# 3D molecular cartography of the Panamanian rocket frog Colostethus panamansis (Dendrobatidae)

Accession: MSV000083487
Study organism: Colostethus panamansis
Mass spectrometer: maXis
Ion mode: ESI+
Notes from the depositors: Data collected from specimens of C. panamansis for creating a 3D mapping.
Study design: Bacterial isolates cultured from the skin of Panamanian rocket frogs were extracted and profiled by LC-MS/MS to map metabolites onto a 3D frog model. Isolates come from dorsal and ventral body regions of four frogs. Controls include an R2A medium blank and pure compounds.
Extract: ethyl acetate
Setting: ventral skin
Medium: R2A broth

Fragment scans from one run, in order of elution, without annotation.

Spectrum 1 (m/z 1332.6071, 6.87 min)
No.;mass/charge;int
1;145.0667;66
2;145.0915;49
3;163.0843;318
4;289.1323;91
5;325.1693;999
6;326.1730;233
7;328.3504;48
8;361.1612;76
9;409.1520;59
10;445.1443;59
11;451.2197;105
12;487.2482;339
13;487.3616;69
14;488.2332;92
15;649.3184;147
16;649.3726;59
17;650.3275;112
18;651.3532;54
19;811.3943;52
20;1175.5619;54
21;1177.6316;52
22;1310.1316;71

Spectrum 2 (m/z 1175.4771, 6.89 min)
No.;mass/charge;int
1;97.0432;191
2;127.0591;346
3;145.0730;306
4;163.0839;610
5;213.0590;234
6;254.2094;293
7;255.2729;189
8;289.1751;159
9;325.1763;999
10;326.1716;621
11;327.1802;227
12;473.2410;217
13;487.2396;398
14;489.2398;213
15;614.3257;151
16;649.3327;213
17;692.2884;185
18;830.4391;168
19;865.9410;187
20;995.4566;251
21;999.7692;174
22;1016.1965;155

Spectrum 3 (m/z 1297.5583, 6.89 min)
No.;mass/charge;int
1;145.0755;46
2;163.0866;234
3;307.1595;45
4;325.1691;999
5;326.1685;136
6;327.1714;44
7;487.2470;115
8;488.2451;40
9;489.2573;45
10;649.3413;60

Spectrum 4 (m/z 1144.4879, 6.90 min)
No.;mass/charge;int
1;127.0582;46
2;145.0729;113
3;163.0888;226
4;271.1311;54
5;289.1461;116
6;294.2107;44
7;325.1643;999
8;326.1680;89
9;327.1758;80
10;349.0732;41
11;487.2518;368
12;488.2517;48
13;557.2115;40
14;568.2922;43
15;586.0856;50
16;642.2009;41
17;649.3276;107
18;694.3226;44
19;811.4100;114
20;812.4086;47

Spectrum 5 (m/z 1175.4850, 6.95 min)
No.;mass/charge;int
1;143.0530;135
2;145.0691;500
3;146.0751;394
4;163.0429;241
5;163.0865;503
6;165.0906;119
7;223.1284;135
8;289.1340;426
9;290.1418;138
10;325.1708;999
11;326.1685;314
12;327.1736;166
13;327.2002;137
14;348.1172;142
15;364.2220;112
16;367.1317;114
17;371.2584;124
18;445.1474;132
19;454.2274;133
20;465.9023;168
21;487.2522;213
22;836.2245;112

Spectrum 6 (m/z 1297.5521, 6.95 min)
No.;mass/charge;int
1;136.0899;41
2;145.0751;87
3;163.0860;236
4;289.1342;120
5;325.1640;999
6;326.1685;111
7;445.1567;45
8;487.2426;147
9;488.2492;111
10;649.3323;52
11;1175.5609;44

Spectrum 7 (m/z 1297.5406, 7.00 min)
No.;mass/charge;int
1;145.0730;74
2;163.0865;181
3;289.1400;85
4;325.1669;999
5;326.1722;99
6;327.1764;63
7;487.2432;198
8;488.2570;54
9;650.3317;42

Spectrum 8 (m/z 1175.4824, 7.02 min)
No.;mass/charge;int
1;97.0432;87
2;145.0759;163
3;146.0768;176
4;163.0843;134
5;279.1617;105
6;289.0760;71
7;289.1369;132
8;325.1656;999
9;326.1721;170
10;469.2226;85
11;487.2524;328
12;488.2335;123
13;597.2920;73
14;677.8018;76
15;732.6945;104
16;812.3993;70
17;841.9723;69
18;1064.7849;84
19;1132.9634;76

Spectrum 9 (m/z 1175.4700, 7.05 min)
No.;mass/charge;int
1;97.0445;122
2;127.0604;88
3;145.0774;135
4;163.0870;266
5;164.0881;89
6;243.0577;98
7;254.1981;90
8;289.1411;93
9;290.1657;104
10;299.1186;155
11;325.1663;999
12;326.1839;153
13;327.1627;174
14;357.2179;98
15;487.2407;176
16;488.2479;219
17;554.2267;104
18;599.2659;93
19;613.3052;95
20;851.4167;105
21;975.9553;148
22;1053.8900;93

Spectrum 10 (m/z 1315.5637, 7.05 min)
No.;mass/charge;int
1;136.0914;51
2;145.0742;61
3;163.0800;106
4;321.2287;53
5;325.1660;999
6;326.1644;91
7;348.1281;88
8;487.2543;305
9;488.2404;127
10;596.3788;40
11;649.3176;68
12;815.2730;54
13;973.4912;44
14;1167.5620;45
15;1175.5634;42
16;1291.5905;42

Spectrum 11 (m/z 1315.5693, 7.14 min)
No.;mass/charge;int
1;136.0824;47
2;145.0713;288
3;163.0887;259
4;164.0943;47
5;205.0976;47
6;215.1664;47
7;289.1415;70
8;290.1412;91
9;325.1663;999
10;325.2317;59
11;326.1696;167
12;348.1260;104
13;465.2726;48
14;487.2433;195
15;488.2449;62
16;649.3594;95
17;650.3149;55
18;858.0568;53
19;860.0862;46
20;1118.3561;48
21;1175.5652;112
22;1176.5950;57

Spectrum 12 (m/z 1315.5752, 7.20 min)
No.;mass/charge;int
1;145.0724;99
2;163.0870;234
3;179.0811;54
4;181.0931;53
5;189.1221;43
6;223.1216;56
7;290.1407;46
8;320.1445;45
9;325.1667;999
10;326.1685;211
11;327.1718;59
12;343.2024;85
13;348.1195;83
14;349.1242;61
15;469.2182;43
16;487.2408;400
17;487.2954;62
18;488.2398;59
19;649.3309;89
20;650.3299;72
21;811.3937;73
22;1102.5938;51
